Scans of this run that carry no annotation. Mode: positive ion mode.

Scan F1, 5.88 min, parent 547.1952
mz = [97.099,121.068,133.087,151.106,160.989,173.099,187.130,227.132,229.154,233.077,234.083,246.147,249.142,249.175,253.248,267.219,301.154,315.194,319.185,335.202,337.104,338.028,338.099,338.214,341.171,346.248,351.105,360.155,372.186,490.313,527.278,527.361,544.328,545.248,545.322,545.357]
height = [32,35,34,40,37,32,38,92,39,119,80,37,44,37,50,35,35,32,50,64,999,33,156,36,33,32,33,32,39,41,32,32,35,39,116,119]

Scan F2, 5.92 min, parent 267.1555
mz = [95.093,99.066,105.035,133.081,153.085,167.136,215.029,231.137,233.149,249.139,249.186,251.193,251.235,253.152,265.098,265.124,267.157]
height = [105,57,103,79,64,107,64,69,42,85,83,79,32,91,88,61,999]

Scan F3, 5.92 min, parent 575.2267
mz = [165.088,181.128,189.105,200.039,215.122,228.135,233.078,234.056,261.105,265.017,275.130,292.196,317.184,319.225,337.100,338.105,345.187,349.122,355.180,363.268,365.048,365.137,366.143,367.297,375.196,385.248,410.189,413.223,419.151,513.350,537.353,557.364,560.333,572.323,573.312,573.357]
height = [55,52,55,45,86,62,269,52,340,53,48,44,44,83,999,137,46,62,45,47,64,595,290,45,51,45,46,48,47,42,49,75,48,54,46,77]

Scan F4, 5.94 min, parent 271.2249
mz = [99.081,107.089,109.067,109.108,111.109,123.114,135.126,137.080,144.111,147.107,149.146,163.151,165.107,165.167,166.074,169.102,169.147,177.133,184.948,184.999,193.181,209.101,217.114,217.197,225.178,235.186,236.198,247.086,247.223,253.219,260.123,271.223]
height = [53,57,55,66,57,94,56,31,44,59,60,43,58,64,62,39,56,50,28,40,55,16,13,64,33,82,57,39,43,59,69,999]

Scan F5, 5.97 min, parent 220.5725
mz = [105.033,105.118,106.910,135.116,149.094,161.008,201.986,215.017]
height = [999,38,71,99,204,125,143,145]

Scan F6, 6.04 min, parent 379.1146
mz = [105.030,163.049,163.077,165.091,189.115,205.165,215.101,219.209,251.129,260.108,261.108,265.174,275.141,294.192,319.116,334.162,343.232,357.204,359.212,377.187,377.277,379.120]
height = [139,332,387,103,188,188,133,114,87,106,150,112,103,125,122,76,161,103,90,120,185,999]

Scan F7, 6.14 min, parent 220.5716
mz = [95.082,105.035,106.042,163.073,179.008,197.017,200.975,214.994,215.018,217.025,217.074]
height = [195,279,138,999,34,150,99,96,56,200,93]

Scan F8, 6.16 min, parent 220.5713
mz = [86.954,105.031,163.041,163.076,164.089,164.961,192.178,194.982,200.988]
height = [81,360,44,999,70,59,55,42,83]

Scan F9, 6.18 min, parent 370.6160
mz = [81.049,105.033,129.038,135.119,136.117,153.125,163.078,164.058,164.083,181.124,189.098,196.139,199.006,202.122,209.094,227.127,237.172,239.074,251.158,253.010,253.177,263.073,307.267,311.044,315.061,317.010,317.293,319.261,333.225,335.298,336.297,353.289,354.315,355.320,368.119,368.148]
height = [133,334,105,87,123,94,999,90,180,81,67,83,70,135,74,146,112,97,58,83,124,63,58,128,79,61,78,61,72,60,88,61,56,197,177,191]

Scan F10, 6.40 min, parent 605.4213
mz = [85.073,133.080,177.107,177.136,179.151,189.154,237.076,253.017,261.108,262.110,265.149,267.159,291.206,307.138,307.214,309.165,319.171,319.227,320.226,337.107,365.061,365.127,366.122,366.148,371.209,422.351,424.275,427.352,445.342,445.387,446.367,451.216,493.275,603.374,603.424,605.423]
height = [21,42,25,21,23,23,29,20,38,21,20,42,28,26,79,25,38,192,38,37,33,130,21,24,23,22,23,21,21,33,21,23,23,55,37,999]

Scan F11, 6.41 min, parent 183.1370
mz = [97.971,109.102,113.065,127.109,137.110,140.938,141.964,159.965,167.133,177.969,183.135]
height = [165,114,73,65,81,94,49,72,43,68,999]

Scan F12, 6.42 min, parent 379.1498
mz = [87.045,111.078,125.118,151.971,171.007,173.131,179.117,189.112,191.101,195.085,195.109,205.098,207.128,216.057,223.140,225.144,243.139,247.129,261.101,279.203,291.193,295.202,307.261,341.217,357.183,358.226,361.250,363.231,363.277,363.313,364.300,371.197,377.224,377.266,377.320,379.146]
height = [55,41,54,48,38,60,56,46,51,46,121,38,45,37,68,47,72,87,63,35,34,36,41,57,37,38,38,56,37,132,34,34,47,54,78,999]

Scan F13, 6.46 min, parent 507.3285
mz = [89.064,117.089,125.133,133.083,153.085,166.089,172.053,177.108,184.219,199.117,210.121,221.143,232.125,239.146,265.170,271.230,271.271,319.219,327.198,328.208,345.235,381.211,413.285,414.266,421.232,463.316,486.356,489.334,490.357,491.363,504.296,504.354,505.306,507.324]
height = [31,20,20,94,18,22,19,96,18,27,19,24,18,34,29,20,18,21,58,19,26,23,18,18,23,19,20,28,21,20,34,26,96,999]

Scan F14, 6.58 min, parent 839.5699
mz = [255.081,331.187,547.323,835.567,835.645,836.483,836.515,836.551,836.621,837.492,837.564,839.567]
height = [6,7,5,7,7,5,6,7,10,22,27,999]

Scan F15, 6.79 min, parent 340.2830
mz = [93.073,95.076,105.029,107.073,111.119,119.085,121.104,133.080,142.154,147.111,162.083,163.073,175.118,182.167,189.153,206.082,209.175,211.001,261.225,262.253,263.103,265.262,275.187,280.263,295.103,297.095,298.249,298.276,298.874,299.250,300.044,305.217,322.255,327.222,338.111]
height = [75,122,135,152,150,170,100,125,240,117,125,407,122,105,75,142,130,70,120,102,165,187,42,285,190,75,102,187,37,172,125,162,72,150,999]

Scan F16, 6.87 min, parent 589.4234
mz = [105.074,121.100,125.138,145.046,161.136,163.072,176.035,187.142,189.116,197.114,206.109,221.111,227.123,273.219,275.133,291.176,304.121,309.066,311.216,311.248,321.188,347.287,381.267,384.295,391.343,393.186,398.239,409.352,427.343,447.238,501.326,537.355,586.394,587.322,587.391,589.425]
height = [22,18,15,17,15,30,20,16,19,15,17,19,15,20,17,21,15,15,17,17,17,16,17,16,21,17,20,30,18,20,16,19,22,45,43,999]

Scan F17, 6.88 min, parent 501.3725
mz = [115.070,117.088,121.056,153.161,155.073,161.093,175.130,177.115,185.152,201.150,204.137,211.121,219.125,233.119,233.154,252.184,259.232,281.149,309.167,318.154,319.143,339.291,370.920,425.306,433.294,433.676,454.359,455.163,482.417,484.526,485.349,494.327,499.157,499.280,499.350,501.370]
height = [17,15,14,18,14,13,21,16,14,14,17,29,22,13,21,16,16,22,24,18,18,15,13,15,18,13,16,18,13,16,13,32,27,20,61,999]

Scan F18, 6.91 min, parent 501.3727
mz = [113.019,157.123,161.096,179.078,179.115,188.065,191.148,211.119,218.200,235.092,237.117,238.158,250.892,265.109,265.152,296.169,299.122,307.313,309.169,325.266,348.254,352.279,415.094,428.338,433.297,441.283,442.323,443.293,449.253,458.378,463.021,485.288,487.316,498.390,499.368,501.375]
height = [11,15,11,10,12,14,12,11,14,11,15,16,11,12,14,11,17,16,12,12,11,12,12,13,15,12,11,18,11,13,15,11,11,12,30,999]

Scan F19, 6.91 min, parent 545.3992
mz = [97.056,144.098,172.985,175.121,177.087,185.133,189.117,199.143,209.148,241.148,245.130,245.209,248.167,253.068,261.122,276.163,277.171,319.095,337.107,338.108,349.181,349.279,359.215,384.356,444.154,467.312,499.346,503.412,509.395,512.339,528.361,529.431,542.412,543.343,543.392,545.394]
height = [22,20,19,18,21,36,19,22,26,22,22,18,21,19,22,26,21,24,72,19,20,18,23,19,19,26,24,19,18,18,31,18,23,24,33,999]

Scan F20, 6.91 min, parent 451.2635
mz = [93.076,95.088,105.070,109.066,123.119,153.087,153.107,161.137,167.088,177.113,199.136,201.170,211.092,215.189,229.079,239.150,247.231,253.140,292.272,293.249,301.303,313.293,351.242,373.209,375.334,413.390,431.353,432.351,433.331,435.305,435.348,437.231,448.313,449.071,449.271,451.263]
height = [62,40,38,62,42,34,39,37,33,37,55,55,40,37,33,71,41,41,40,52,42,34,36,40,42,37,76,33,32,54,94,45,47,35,71,999]

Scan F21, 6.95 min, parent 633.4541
mz = [126.096,138.095,157.108,163.101,179.107,189.139,193.099,199.022,218.170,230.257,231.079,231.170,274.182,311.239,337.105,338.107,347.260,349.271,355.283,411.333,416.973,421.326,430.256,431.224,456.400,461.361,503.331,537.366,551.304,613.497,630.212,630.432,631.074,631.233,631.407,633.455]
height = [17,14,17,14,16,16,14,15,14,13,12,18,15,23,61,14,29,26,18,13,12,13,13,12,14,15,15,14,15,12,50,16,12,42,104,999]

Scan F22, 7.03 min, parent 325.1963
mz = [107.107,121.097,137.091,139.115,163.111,181.158,187.074,190.175,241.176,253.144,269.072,269.146,289.213,289.273,290.163,307.261,309.201,320.717,323.127,323.259,325.198]
height = [41,49,54,69,63,51,53,77,62,43,52,34,27,62,55,104,43,31,40,37,999]

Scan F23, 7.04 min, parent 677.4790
mz = [337.047,337.106,338.098,365.054,365.133,366.137,675.411,677.478]
height = [35,610,64,64,879,100,68,999]

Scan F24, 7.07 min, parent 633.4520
mz = [121.099,175.088,211.086,217.066,221.155,233.070,241.160,243.089,248.234,257.194,270.175,305.132,315.203,320.139,324.239,325.255,329.070,335.204,337.025,337.074,337.105,355.258,357.285,369.214,411.328,473.365,521.016,535.224,588.420,613.393,615.429,630.255,631.217,631.316,631.423,633.452]
height = [15,13,14,13,15,32,14,13,14,17,15,14,13,14,15,19,16,15,16,21,73,13,14,14,23,14,14,14,15,15,15,53,28,13,86,999]

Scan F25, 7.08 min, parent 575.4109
mz = [109.106,121.102,199.144,221.138,233.083,234.077,245.096,247.145,261.046,261.112,275.268,285.907,291.192,317.171,336.981,337.002,337.109,338.117,365.131,366.141,385.283,386.298,387.152,395.359,411.366,412.366,431.337,477.197,537.296,539.275,543.366,557.294,573.282,573.346,573.392,575.407]
height = [53,52,79,59,76,61,52,60,73,302,51,54,64,54,72,54,560,114,341,111,150,61,61,127,84,52,65,59,60,55,60,56,57,175,352,999]

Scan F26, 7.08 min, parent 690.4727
mz = [142.083,149.057,154.078,186.130,189.134,211.171,227.131,229.136,234.178,245.123,254.133,291.189,306.213,325.193,353.232,355.279,365.130,377.197,377.257,390.210,401.206,412.367,437.342,439.209,448.287,479.340,489.171,510.422,519.318,521.688,531.364,674.365,687.451,687.499,688.348,688.427]
height = [487,554,999,437,588,630,428,512,562,546,546,437,437,562,529,479,823,470,445,546,470,630,663,571,588,504,445,554,462,453,462,445,537,495,672,848]

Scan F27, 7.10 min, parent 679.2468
mz = [337.108,338.102,365.135,366.137,367.130,661.453,677.342,677.388,677.480]
height = [465,119,999,269,31,39,76,75,425]

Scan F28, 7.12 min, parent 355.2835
mz = [77.005,97.065,98.073,111.108,113.086,120.085,137.126,151.077,179.074,193.121,196.100,199.055,217.188,225.076,228.100,251.181,253.030,255.168,269.143,280.255,290.306,296.295,299.202,305.181,313.294,318.288,331.293,331.325,333.322,338.287,338.348,350.320,353.265,355.279]
height = [47,81,33,30,59,57,40,54,39,47,34,44,53,111,28,41,36,57,51,22,30,65,41,49,39,21,135,45,59,17,41,28,126,999]

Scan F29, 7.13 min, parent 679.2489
mz = [337.107,338.076,338.108,365.047,365.137,366.141,367.137,498.423,676.446,676.495,677.247,677.341,677.481]
height = [342,35,66,41,999,198,45,41,35,33,37,45,591]

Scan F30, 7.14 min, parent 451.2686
mz = [89.059,97.064,111.115,123.081,159.074,161.096,187.139,195.125,197.120,201.153,206.165,207.157,211.114,227.230,230.025,231.132,240.126,245.222,247.242,249.114,261.179,278.058,285.220,291.254,391.268,395.201,408.331,431.283,433.329,434.303,435.341,435.374,436.357,449.248,449.326,451.273]
height = [37,42,41,55,47,39,40,47,47,39,41,42,41,42,39,43,51,65,43,40,38,45,39,38,45,66,40,45,65,70,40,63,50,51,77,999]

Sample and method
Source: Homo sapiens
Acquired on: maXis
Method: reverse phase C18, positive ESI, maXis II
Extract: 80% methanol
Treatment: decomposition of donor body outdoors
Clinical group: deceased
Material: skin swab
Title: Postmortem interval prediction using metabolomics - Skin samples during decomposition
